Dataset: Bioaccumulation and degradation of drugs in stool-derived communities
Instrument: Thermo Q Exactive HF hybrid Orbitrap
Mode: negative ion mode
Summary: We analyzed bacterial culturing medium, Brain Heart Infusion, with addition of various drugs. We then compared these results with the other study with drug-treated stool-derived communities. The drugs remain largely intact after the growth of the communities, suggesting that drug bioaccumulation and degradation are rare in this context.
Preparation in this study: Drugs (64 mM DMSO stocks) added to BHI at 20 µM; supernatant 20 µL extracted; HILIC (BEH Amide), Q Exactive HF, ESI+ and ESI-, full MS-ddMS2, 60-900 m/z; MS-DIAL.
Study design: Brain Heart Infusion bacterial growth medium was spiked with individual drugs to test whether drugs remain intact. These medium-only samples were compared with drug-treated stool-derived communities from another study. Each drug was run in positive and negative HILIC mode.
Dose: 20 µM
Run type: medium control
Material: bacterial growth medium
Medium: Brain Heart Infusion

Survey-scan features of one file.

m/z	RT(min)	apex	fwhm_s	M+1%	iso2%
350.136	0.96	2.8e5	2	-	-
363.177	0.96	2.3e5	3	-	-
255.026	0.96	2.2e5	7	-	-
230.067	0.96	1.9e5	3	-	-
242.067	0.96	1.7e5	4	-	-
365.024	0.96	1.7e5	5	-	-
171.007	0.96	1.5e5	6	-	-
201.038	0.96	1.3e6	2	-	-
115.020	0.96	1.3e6	5	-	-
330.167	0.96	1.2e6	3	-	-
232.975	0.96	1.1e6	4	-	-
332.096	0.96	8.7e5	4	-	-
160.061	0.96	8.0e5	4	-	-
198.023	0.96	4.2e5	5	-	-
223.020	0.96	3.9e5	10	-	-
408.168	0.96	3.5e5	2	-	-
323.007	0.96	3.4e5	2	-	-
191.014	0.96	3.2e5	6	-	-
246.098	0.96	3.1e5	2	-	-
146.082	0.96	3.1e5	4	-	-
138.019	0.96	2.9e5	6	-	-
482.213	0.96	2.8e5	2	-	-
209.996	0.96	2.1e5	5	-	-
274.094	0.96	2.0e5	5	-	-
101.043	0.96	1.9e5	4	-	-
129.030	0.96	1.7e5	3	-	-
219.101	0.96	1.5e5	2	-	-
316.121	0.97	1.1e6	5	-	-
87.008	0.97	1.1e6	5	-	-
256.077	0.97	5.6e5	4	-	-
89.260	0.97	5.5e5	5	-	-
176.997	0.97	4.3e5	64	-	-
258.008	0.97	3.6e5	5	-	-
88.039	0.97	3.2e5	3	-	-
231.967	0.97	3.0e5	2	-	-
114.024	0.97	2.8e5	5	-	-
144.959	0.97	2.4e5	3	-	-
364.152	0.97	2.0e5	2	-	-
179.056	0.98	1.2e6	4	-	-
149.070	0.98	3.7e5	7	-	-
